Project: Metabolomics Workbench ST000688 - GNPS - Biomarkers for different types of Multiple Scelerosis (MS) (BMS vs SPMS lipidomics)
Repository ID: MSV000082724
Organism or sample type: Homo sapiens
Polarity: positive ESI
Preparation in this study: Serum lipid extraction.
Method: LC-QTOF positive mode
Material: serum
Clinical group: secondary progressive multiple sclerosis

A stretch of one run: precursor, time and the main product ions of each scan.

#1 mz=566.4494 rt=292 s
104.107 [6.5]
124.999 [0.7]
184.072 [3.5]
215.142 [0.8]
223.050 [2.6]
224.055 [1.4]
271.203 [0.8]
272.208 [1.7]
279.114 [1.7]
280.118 [1.4]
335.177 [1.2]
336.184 [1.4]
413.317 [0.8]
414.331 [0.9]
432.345 [0.8]
453.121 [0.8]
454.128 [2.9]
509.185 [1.9]
510.188 [11.7]
548.436 [1.0]
548.507 [0.8]
566.453 [100.0]

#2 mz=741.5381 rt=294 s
184.073 [6.8]
282.280 [7.9]
283.282 [5.5]
558.485 [77.6]
659.270 [4.8]
682.477 [100.0]

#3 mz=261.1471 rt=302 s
88.115 [9.6]
98.975 [100.0]
99.980 [17.3]
140.000 [18.1]
141.002 [16.6]
149.135 [12.4]
159.034 [24.1]
160.002 [6.4]
160.036 [23.9]
178.050 [6.8]
201.059 [5.4]

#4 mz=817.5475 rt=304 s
163.110 [11.8]
179.106 [11.2]
219.174 [36.8]
364.186 [7.9]
470.229 [15.0]
526.291 [14.8]
576.272 [7.5]
582.355 [5.3]
632.331 [19.1]
688.395 [59.2]
744.458 [24.8]
800.520 [15.5]
817.549 [100.0]

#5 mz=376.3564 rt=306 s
98.974 [1.8]
128.954 [2.0]
214.956 [2.6]
256.964 [40.9]
274.973 [15.2]
341.302 [6.6]
359.282 [1.7]
376.352 [100.0]

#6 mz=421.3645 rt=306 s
57.072 [4.0]
59.062 [5.5]
119.085 [3.9]
135.121 [4.1]
149.021 [6.5]
150.030 [6.5]
151.025 [4.4]
256.998 [12.8]
300.989 [9.2]
313.005 [12.6]
314.005 [14.2]
325.040 [3.2]
326.038 [12.8]
338.962 [6.5]
403.363 [14.3]
403.393 [32.1]
421.364 [100.0]

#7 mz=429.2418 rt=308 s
133.070 [5.6]
165.089 [55.6]
205.125 [13.2]
293.182 [7.4]
310.283 [7.6]
399.249 [8.6]
429.237 [100.0]

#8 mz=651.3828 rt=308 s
159.083 [1.9]
251.046 [1.9]
307.108 [8.7]
363.172 [20.8]
419.232 [6.8]
475.301 [2.1]
479.076 [1.8]
493.185 [2.5]
581.105 [30.3]
651.381 [100.0]

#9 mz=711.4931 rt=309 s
59.062 [4.6]
474.466 [13.5]
492.477 [4.9]
514.456 [100.0]
527.447 [4.4]
638.451 [51.2]
652.464 [13.3]
697.530 [12.2]
711.494 [60.4]

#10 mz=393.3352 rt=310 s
71.086 [3.7]
121.031 [4.3]
149.022 [42.1]
150.025 [46.6]
151.027 [26.5]
167.033 [8.1]
168.037 [5.2]
169.038 [8.7]
280.160 [2.6]
281.164 [13.7]
375.357 [2.0]
376.261 [3.0]
393.333 [100.0]

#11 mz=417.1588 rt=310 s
162.945 [11.4]
236.234 [4.3]
271.205 [8.7]
279.116 [6.9]
335.176 [6.2]
348.243 [26.4]
357.248 [100.0]
357.749 [15.6]
366.254 [21.0]
387.268 [4.8]
417.153 [76.5]

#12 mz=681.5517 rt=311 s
468.475 [3.0]
474.467 [1.7]
492.477 [2.0]
498.484 [18.0]
509.180 [2.2]
565.245 [1.6]
621.306 [7.5]
622.476 [36.7]
681.550 [100.0]

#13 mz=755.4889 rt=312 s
514.459 [17.7]
572.498 [5.3]
638.449 [33.7]
697.521 [91.7]
755.481 [100.0]

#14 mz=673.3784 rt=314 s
184.071 [100.0]

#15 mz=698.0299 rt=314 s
514.458 [18.1]
515.463 [54.3]
638.450 [21.6]
639.455 [100.0]

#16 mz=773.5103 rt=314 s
184.072 [3.0]
416.184 [1.6]
444.219 [3.9]
462.226 [1.4]
475.263 [1.5]
492.484 [2.0]
503.291 [1.8]
540.473 [3.7]
590.491 [7.0]
624.411 [3.0]
638.442 [1.3]
654.422 [5.2]
697.526 [1.8]
713.521 [1.4]
714.433 [2.9]
714.482 [10.7]
723.534 [1.0]
773.512 [100.0]

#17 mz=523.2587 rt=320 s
77.042 [1.7]
107.049 [2.7]
115.054 [1.9]
117.071 [3.7]
121.063 [1.7]
129.068 [1.9]
131.048 [3.0]
131.085 [3.0]
133.067 [1.7]
144.056 [2.8]
145.066 [3.2]
159.020 [8.4]
159.080 [39.9]
215.083 [7.6]
253.121 [7.3]
523.260 [100.0]

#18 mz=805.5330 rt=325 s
540.473 [15.2]
664.469 [28.9]
723.541 [100.0]
746.484 [4.9]

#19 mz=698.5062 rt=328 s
119.086 [16.1]
385.293 [4.3]
514.462 [9.2]
515.370 [5.3]
515.464 [60.1]
638.454 [8.9]
639.364 [7.4]
639.455 [100.0]
653.443 [32.6]

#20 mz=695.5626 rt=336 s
482.487 [1.8]
488.483 [1.6]
506.492 [1.7]
512.502 [17.1]
580.532 [2.3]
636.494 [34.5]
695.568 [100.0]

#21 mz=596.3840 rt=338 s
327.077 [3.7]
383.138 [11.8]
439.201 [36.7]
495.265 [29.3]
551.326 [53.1]
578.493 [3.1]
579.492 [3.2]
596.385 [100.0]

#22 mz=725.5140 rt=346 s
542.492 [62.5]
666.485 [100.0]

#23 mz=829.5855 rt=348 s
184.073 [12.9]
185.075 [0.8]
219.174 [2.2]
624.501 [0.5]
645.480 [0.9]
646.486 [4.5]
769.484 [1.3]
770.480 [6.5]
829.578 [100.0]

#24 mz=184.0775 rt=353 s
60.083 [2.9]
71.074 [9.1]
80.975 [3.8]
86.098 [19.0]
98.985 [18.8]
104.107 [2.5]
125.000 [54.0]
166.063 [3.9]
184.074 [100.0]

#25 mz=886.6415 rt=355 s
184.073 [16.2]
367.140 [1.2]
703.576 [16.4]
883.784 [1.1]
886.642 [100.0]

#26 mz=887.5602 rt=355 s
184.073 [51.2]
185.076 [8.2]
341.304 [15.5]
627.535 [100.0]
703.581 [12.0]
704.579 [64.3]
887.571 [35.3]

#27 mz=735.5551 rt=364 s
184.072 [4.6]
502.497 [8.4]
520.508 [9.7]
522.519 [6.3]
528.515 [13.9]
542.490 [22.7]
546.523 [11.8]
547.529 [4.5]
552.531 [60.0]
666.481 [9.1]
676.524 [100.0]
706.020 [13.6]
706.521 [8.0]
708.464 [4.7]
733.205 [4.2]

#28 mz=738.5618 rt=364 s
184.071 [5.9]
542.486 [19.4]
543.489 [4.9]
552.528 [5.1]
568.503 [19.3]
569.505 [6.3]
597.485 [50.0]
666.481 [30.9]
676.526 [4.5]
679.529 [6.6]
692.498 [25.5]
693.497 [8.7]
725.554 [100.0]
726.555 [28.4]

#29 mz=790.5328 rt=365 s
86.096 [0.7]
146.981 [0.7]
184.072 [16.8]
369.352 [7.8]
404.391 [3.8]
585.487 [1.1]
607.470 [11.4]
649.523 [7.0]
693.503 [1.1]
694.500 [0.8]
703.572 [1.0]
731.461 [11.3]
751.572 [2.0]
752.573 [2.4]
760.568 [1.0]
782.571 [2.1]
790.543 [100.0]

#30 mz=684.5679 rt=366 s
119.085 [7.5]
120.088 [4.5]
121.093 [1.7]
199.131 [2.8]
215.128 [4.7]
217.131 [1.6]
230.136 [3.3]
264.267 [1.5]
265.271 [3.9]
266.276 [2.3]
272.187 [1.2]
283.263 [16.1]
413.351 [3.4]
426.359 [5.1]
440.381 [1.3]
497.446 [3.9]
526.447 [7.6]
542.441 [6.5]
556.455 [1.3]
638.578 [2.6]
643.290 [8.7]
684.575 [100.0]

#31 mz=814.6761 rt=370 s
184.073 [35.7]
629.548 [54.2]
806.569 [100.0]
814.664 [34.9]

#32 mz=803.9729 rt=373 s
146.981 [6.4]
184.073 [40.3]
185.077 [5.4]
599.501 [10.4]
621.484 [94.6]
745.476 [100.0]
783.569 [5.6]

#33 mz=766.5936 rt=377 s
184.073 [63.4]
581.540 [6.7]
623.502 [8.0]
624.506 [12.4]
625.510 [100.0]
758.569 [6.0]

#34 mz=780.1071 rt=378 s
146.981 [12.8]
184.072 [17.1]
575.502 [19.6]
597.484 [80.1]
721.476 [100.0]
759.571 [7.6]
760.576 [4.4]
778.042 [4.1]

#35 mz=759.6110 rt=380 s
124.999 [8.1]
184.072 [100.0]
184.956 [7.5]
185.074 [31.2]
757.130 [11.2]

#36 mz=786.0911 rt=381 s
184.072 [100.0]
185.076 [34.8]
186.077 [29.9]
187.079 [5.1]

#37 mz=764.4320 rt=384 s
184.073 [7.0]
579.534 [73.6]
623.502 [100.0]

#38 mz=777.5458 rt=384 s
184.072 [2.8]
443.255 [1.3]
478.262 [1.3]
478.329 [11.4]
479.333 [1.3]
490.293 [0.7]
502.259 [0.8]
502.328 [14.3]
503.333 [2.5]
575.503 [5.7]
576.502 [1.0]
579.538 [0.9]
605.552 [1.7]
637.422 [1.3]
649.422 [5.7]
649.926 [2.2]
664.268 [1.5]
718.518 [0.8]
737.440 [2.2]
772.524 [0.8]
775.070 [0.8]
777.542 [100.0]

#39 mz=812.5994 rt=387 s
184.072 [17.9]
185.076 [3.8]
186.077 [3.9]
187.080 [0.7]
341.304 [1.0]
627.533 [10.1]
753.481 [2.9]
808.581 [1.2]
812.601 [100.0]

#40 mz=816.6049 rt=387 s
184.072 [65.9]
631.566 [31.2]
675.534 [26.0]
758.569 [100.0]

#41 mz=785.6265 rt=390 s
125.000 [6.4]
184.073 [100.0]
185.075 [41.8]
783.059 [10.1]

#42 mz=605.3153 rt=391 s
117.010 [8.7]
347.176 [1.4]
403.239 [1.7]
575.304 [34.8]
605.316 [100.0]

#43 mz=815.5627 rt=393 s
184.073 [10.0]
185.075 [1.2]
478.332 [1.3]
502.334 [0.7]
506.352 [0.5]
528.349 [2.1]
552.346 [1.2]
601.511 [1.3]
602.524 [1.1]
610.535 [0.7]
624.504 [1.8]
630.555 [3.1]
632.506 [2.6]
674.430 [0.9]
687.434 [1.6]
687.946 [0.9]
748.497 [0.6]
755.588 [1.0]
756.502 [9.4]
807.573 [1.3]
807.599 [0.6]
815.565 [100.0]

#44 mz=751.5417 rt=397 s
184.072 [2.1]
364.260 [3.1]
365.263 [5.6]
366.266 [4.8]
367.268 [2.3]
385.275 [4.3]
386.276 [11.1]
387.280 [10.6]
388.282 [7.2]
608.510 [1.1]
609.516 [2.4]
610.525 [26.9]
692.498 [1.2]
733.530 [1.2]
751.539 [100.0]

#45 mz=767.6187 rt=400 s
184.073 [100.0]
185.076 [26.0]
527.333 [4.6]
626.523 [16.0]
765.103 [5.4]

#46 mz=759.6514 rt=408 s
184.073 [100.0]
185.076 [15.8]

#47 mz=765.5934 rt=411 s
184.073 [11.8]
185.076 [4.9]
186.077 [6.3]
187.081 [2.3]
188.082 [0.9]
387.280 [0.7]
388.285 [0.5]
577.515 [1.3]
579.536 [0.9]
580.538 [9.7]
610.532 [0.7]
623.540 [0.6]
624.510 [1.4]
624.541 [4.0]
625.521 [0.6]
706.489 [1.8]
765.600 [100.0]

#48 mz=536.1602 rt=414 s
147.065 [15.6]
149.045 [6.7]
221.082 [7.4]
281.051 [100.0]
297.083 [4.6]
299.061 [23.6]
326.967 [11.1]
341.020 [14.5]
344.975 [4.0]
359.028 [4.3]
415.036 [32.9]
503.106 [35.1]
519.138 [28.0]
536.164 [99.2]

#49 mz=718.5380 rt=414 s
184.072 [13.7]
577.517 [100.0]
718.544 [76.1]

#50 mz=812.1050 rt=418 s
124.999 [4.3]
184.073 [100.0]
185.076 [35.5]
186.077 [12.0]
809.987 [5.4]

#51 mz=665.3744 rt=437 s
159.079 [4.0]
215.142 [6.2]
271.205 [8.1]
279.114 [7.5]
335.176 [12.9]
493.190 [9.1]
511.201 [8.3]
549.252 [23.4]
567.263 [34.9]
605.315 [100.0]
623.325 [31.2]
665.370 [20.9]

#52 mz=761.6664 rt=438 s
184.073 [100.0]
185.076 [28.3]
186.077 [10.0]

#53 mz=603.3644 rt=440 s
129.055 [15.6]
262.249 [52.1]
263.255 [22.4]
265.275 [44.9]
335.172 [16.8]
341.363 [17.0]
526.883 [31.6]
585.574 [100.0]

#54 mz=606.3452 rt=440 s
159.080 [7.4]
214.167 [6.6]
215.143 [16.3]
216.146 [13.2]
223.052 [38.0]
224.055 [18.9]
241.062 [10.4]
243.173 [6.8]
244.177 [8.0]
271.205 [31.0]
272.209 [44.8]
279.115 [100.0]
280.118 [84.0]
297.125 [15.1]
298.128 [13.1]
335.177 [59.9]
336.180 [84.2]
343.085 [11.5]
344.089 [9.4]
494.191 [19.0]
550.255 [32.2]
604.369 [6.9]

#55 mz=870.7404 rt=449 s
86.097 [5.9]
184.072 [4.1]
198.088 [3.1]
665.587 [1.7]
687.569 [6.9]
799.669 [4.5]
810.599 [1.8]
811.561 [26.7]
812.614 [4.7]
812.673 [7.0]
870.742 [100.0]

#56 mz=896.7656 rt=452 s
86.097 [4.3]
184.072 [1.0]
198.089 [2.4]
811.598 [0.7]
825.612 [0.6]
825.686 [4.3]
836.615 [0.7]
837.575 [2.4]
838.634 [4.8]
893.870 [1.1]
896.757 [100.0]

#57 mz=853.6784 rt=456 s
184.073 [1.7]
670.609 [10.4]
736.557 [1.0]
794.517 [1.4]
794.602 [15.5]
795.636 [1.9]
824.115 [0.8]
853.675 [100.0]

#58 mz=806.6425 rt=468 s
184.072 [31.3]
361.273 [5.5]
386.276 [4.4]
387.281 [1.6]
389.303 [2.3]
415.319 [2.8]
418.316 [1.9]
446.338 [7.5]
484.282 [2.6]
504.849 [2.0]
586.593 [6.7]
587.613 [1.9]
604.603 [7.9]
605.602 [3.8]
623.500 [1.6]
631.609 [1.8]
665.586 [18.8]
777.101 [3.4]
777.630 [2.4]
803.992 [2.1]
804.568 [3.9]
806.639 [100.0]

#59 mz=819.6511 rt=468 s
184.073 [10.6]
185.075 [1.0]
504.847 [1.6]
586.589 [2.4]
604.602 [4.0]
612.609 [3.5]
613.603 [0.8]
626.581 [7.3]
630.617 [4.5]
631.617 [1.3]
636.626 [6.5]
750.574 [5.8]
760.617 [16.8]
766.554 [1.5]
790.111 [6.9]
790.619 [4.4]
792.561 [1.4]
809.648 [2.3]
817.014 [1.5]
817.095 [0.8]
817.526 [1.1]
819.657 [100.0]

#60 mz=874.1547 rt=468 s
86.097 [5.3]
184.072 [100.0]
776.592 [8.3]
777.594 [6.7]
814.618 [4.3]
816.690 [4.8]
835.668 [12.4]
836.670 [7.6]
844.150 [13.9]
844.656 [5.1]
874.157 [31.6]
